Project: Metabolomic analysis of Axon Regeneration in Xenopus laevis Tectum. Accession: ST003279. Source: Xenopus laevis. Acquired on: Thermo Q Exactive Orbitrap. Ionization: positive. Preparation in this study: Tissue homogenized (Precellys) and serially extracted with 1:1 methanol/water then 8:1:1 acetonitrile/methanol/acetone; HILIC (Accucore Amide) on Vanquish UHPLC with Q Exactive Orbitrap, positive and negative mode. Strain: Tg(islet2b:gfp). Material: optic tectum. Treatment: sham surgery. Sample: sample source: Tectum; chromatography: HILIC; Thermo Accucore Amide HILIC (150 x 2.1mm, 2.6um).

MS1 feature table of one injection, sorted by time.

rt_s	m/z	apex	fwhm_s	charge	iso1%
167	228.2678	5.8e5	5	-	-
167	354.4081	5.8e5	5	-	-
167	462.3479	5.5e5	6	1	33
167	344.2267	5.0e5	6	-	-
167	388.2527	4.7e5	5	-	-
167	368.4238	4.4e5	5	-	-
167	280.0957	4.3e5	6	-	-
167	115.1229	4.2e5	4	-	-
167	270.3145	4.2e5	5	1	23
167	348.3248	4.0e5	5	-	-
167	532.3826	3.9e5	5	-	-
167	620.4346	3.9e5	5	-	-
167	476.3049	3.5e5	5	-	-
167	312.3613	3.5e5	5	-	-
167	314.3041	3.4e5	5	-	-
167	343.3389	2.9e5	3	-	-
167	520.3310	2.2e5	6	-	-
167	566.3433	2.1e5	5	-	-
167	577.4118	1.9e5	7	-	-
167	143.0811	1.9e5	5	-	-
167	91.8625	1.4e5	9	-	-
167	864.5500	1.2e5	8	-	-
167	116.0705	1.1e5	10	-	-
167	87.7093	9.3e4	6	-	-
168	777.5603	5.8e5	6	-	-
168	812.5198	5.5e5	13	1	37
168	133.0757	3.4e5	5	-	-
168	724.5252	2.5e5	23	-	-
168	177.0878	2.4e5	6	-	-
168	138.0424	2.4e5	5	-	-
168	273.0833	2.1e5	14	-	-
168	772.5247	1.6e5	6	-	-
168	87.7115	1.2e5	16	-	-
168	763.5072	1.2e5	30	-	-
168	92.9455	9.5e4	4	-	-
168	322.2940	8.6e4	34	-	-
169	136.0502	4.4e5	136	-	-
169	87.7105	1.0e5	27	-	-
169	179.1480	9.8e4	29	-	-
170	106.0863	3.3e5	6	-	-
171	79.0420	1.0e5	14	-	-
172	106.0526	9.3e4	45	-	-
173	138.0487	1.1e6	6	-	-
173	776.5571	9.3e5	22	-	-
173	700.5252	6.4e5	18	1	51
173	740.5203	5.8e5	21	-	-
173	726.5408	3.5e5	16	-	-
173	180.0584	3.3e5	5	-	-
173	620.4345	2.9e5	5	-	-
173	183.1064	2.6e5	15	-	-
173	762.5040	2.5e5	13	-	-
173	196.2054	2.1e5	4	-	-
173	778.5717	2.0e5	14	-	-
173	111.0553	1.8e5	12	-	-
173	788.5198	1.7e5	14	1	42
173	277.0768	1.4e5	6	-	-
173	88.0601	1.3e5	6	-	-
173	327.3802	1.0e5	8	-	-
173	321.2914	8.5e4	6	-	-
173	87.7143	7.7e4	65	-	-
173	336.3095	7.4e4	26	-	-
174	728.5564	8.4e5	18	-	-
174	738.5043	6.3e5	19	-	-
174	167.1538	5.6e5	4	-	-
174	752.5571	4.7e5	12	1	48
174	342.3353	4.3e5	4	-	-
174	146.1171	3.7e5	4	-	-
174	368.4237	3.5e5	5	-	-
174	301.3283	3.4e5	4	-	-
174	282.3144	2.9e5	5	-	-
174	88.1124	2.3e5	4	-	-
174	318.2780	2.2e5	4	-	-
174	722.5092	1.7e5	7	1	58
174	340.3198	1.4e5	4	-	-
174	814.5351	1.4e5	16	-	-
174	334.2859	1.2e5	10	-	-
174	725.5283	1.2e5	23	-	-
174	84.9457	1.2e5	6	-	-
174	440.2660	1.1e5	96	-	-
174	159.0273	9.5e4	17	-	-
174	736.4886	9.5e4	12	-	-
174	433.2821	8.5e4	14	-	-
174	840.5475	8.3e4	18	-	-
174	220.2053	8.3e4	26	-	-
174	226.1278	7.8e4	22	-	-
177	79.0295	2.2e5	79	-	-
177	85.0674	1.2e5	86	-	-
178	101.0711	3.6e5	16	-	-
179	100.0395	3.1e5	134	-	-
179	156.1378	3.1e5	31	-	-
179	741.5235	2.9e5	19	-	-
179	770.5573	1.9e5	18	-	-
179	108.0682	1.1e5	50	-	-
180	122.0810	2.6e5	37	-	-
180	608.3829	8.8e4	18	-	-
180	730.5623	7.9e4	18	-	-
181	102.0915	9.5e5	6	-	-
181	205.0788	7.8e5	29	-	-
181	198.0971	3.6e5	24	-	-
181	195.1221	3.3e5	28	-	-
181	67.0296	1.7e5	44	-	-
181	193.1330	1.7e5	22	-	-
181	420.3304	1.5e5	48	-	-
181	402.3563	1.4e5	15	-	-
181	84.9457	1.3e5	14	-	-
181	680.4777	1.3e5	29	-	-
181	703.5440	1.3e5	20	-	-
181	110.0713	1.3e5	17	-	-
181	709.5120	8.5e4	6	-	-
181	166.0718	7.4e4	13	-	-
181	85.3936	7.4e4	20	-	-
182	236.1498	2.4e5	18	-	-
182	159.1124	8.5e4	27	-	-
182	299.2683	7.2e4	17	-	-
182	128.1431	7.1e4	12	-	-
183	727.5438	1.7e5	8	-	-
183	250.1038	1.3e5	13	-	-
183	384.3458	9.8e4	15	-	-
183	432.2365	9.8e4	15	-	-
183	244.2627	8.9e4	14	-	-
183	400.3043	8.3e4	18	-	-
183	332.2703	8.2e4	14	-	-
183	457.2926	8.0e4	16	-	-
183	428.3719	8.0e4	14	-	-
183	244.2263	7.9e4	14	-	-
183	389.2561	7.4e4	10	-	-
183	155.0922	7.3e4	8	-	-
184	318.2910	1.0e6	14	1	20
184	83.0594	9.2e5	7	-	-
184	348.2091	8.7e5	14	-	-
184	125.1071	7.5e5	23	1	8
184	299.3046	6.8e5	17	-	-
184	257.3022	5.8e5	15	-	-
184	228.2678	5.6e5	23	1	23
184	271.2733	5.5e5	25	-	-
184	324.1499	5.5e5	15	1	23
184	146.1171	5.0e5	4	-	-
184	346.3091	4.5e5	9	1	29
184	258.2782	4.4e5	17	1	20
184	313.3201	4.3e5	18	1	20
184	314.3041	4.2e5	15	1	28
184	729.5596	4.1e5	21	-	-
184	111.0917	3.9e5	17	-	-
184	228.2314	3.8e5	16	1	17
184	285.2890	3.7e5	18	-	-
184	233.2004	3.6e5	7	1	16
184	132.1016	3.6e5	10	-	-
184	282.3145	3.1e5	7	-	-
184	342.3354	3.1e5	4	-	-
184	739.5075	3.1e5	21	-	-
184	182.1898	2.7e5	17	-	-
184	348.3247	2.6e5	9	-	-
184	230.2471	2.4e5	14	-	-
184	286.3093	2.2e5	14	-	-
184	88.1124	1.9e5	5	-	-
184	256.2625	1.9e5	16	-	-
184	312.2885	1.9e5	10	-	-
184	285.3270	1.8e5	14	-	-
184	488.3565	1.8e5	10	1	32
184	124.0867	1.8e5	22	-	-
184	352.1810	1.7e5	12	-	-
184	528.2701	1.7e5	25	-	-
184	346.2211	1.5e5	17	-	-
184	463.3513	1.4e5	8	-	-
184	338.2596	1.2e5	13	-	-
184	334.2858	1.2e5	14	-	-
184	296.2421	1.1e5	19	-	-
184	214.2522	1.1e5	12	-	-
184	532.3015	1.1e5	18	-	-
184	362.3040	9.3e4	15	-	-
184	296.2938	9.0e4	17	-	-
184	272.2937	8.6e4	12	-	-
184	481.2738	8.1e4	12	-	-
184	160.0963	7.5e4	48	-	-
184	153.1382	7.2e4	22	-	-
184	369.4271	7.1e4	18	-	-
185	702.5417	2.9e5	16	-	-
185	531.2893	1.4e5	18	-	-
185	779.5753	1.0e5	6	-	-
185	369.3827	7.8e4	15	-	-
185	274.2731	7.5e4	24	-	-
186	554.2857	5.8e5	20	1	30
186	124.0823	5.0e5	112	-	-
186	508.3016	3.9e5	18	-	-
186	149.0818	2.0e5	102	-	-
186	312.2157	7.3e4	17	-	-
187	82.0485	6.7e5	12	-	-
187	94.0528	1.5e5	119	-	-
187	173.1068	1.0e5	20	-	-
187	92.5079	9.0e4	10	-	-
188	349.2124	2.1e5	16	-	-
188	378.1967	1.3e5	14	-	-
188	506.2860	7.5e4	17	-	-
190	480.2703	2.6e5	19	-	-
190	278.0661	1.4e5	8	-	-
190	509.3050	1.2e5	20	-	-
190	123.0551	1.0e5	31	-	-
190	353.1441	9.3e4	22	-	-
191	818.6029	8.4e5	22	1	60
191	878.5661	8.1e5	18	1	58
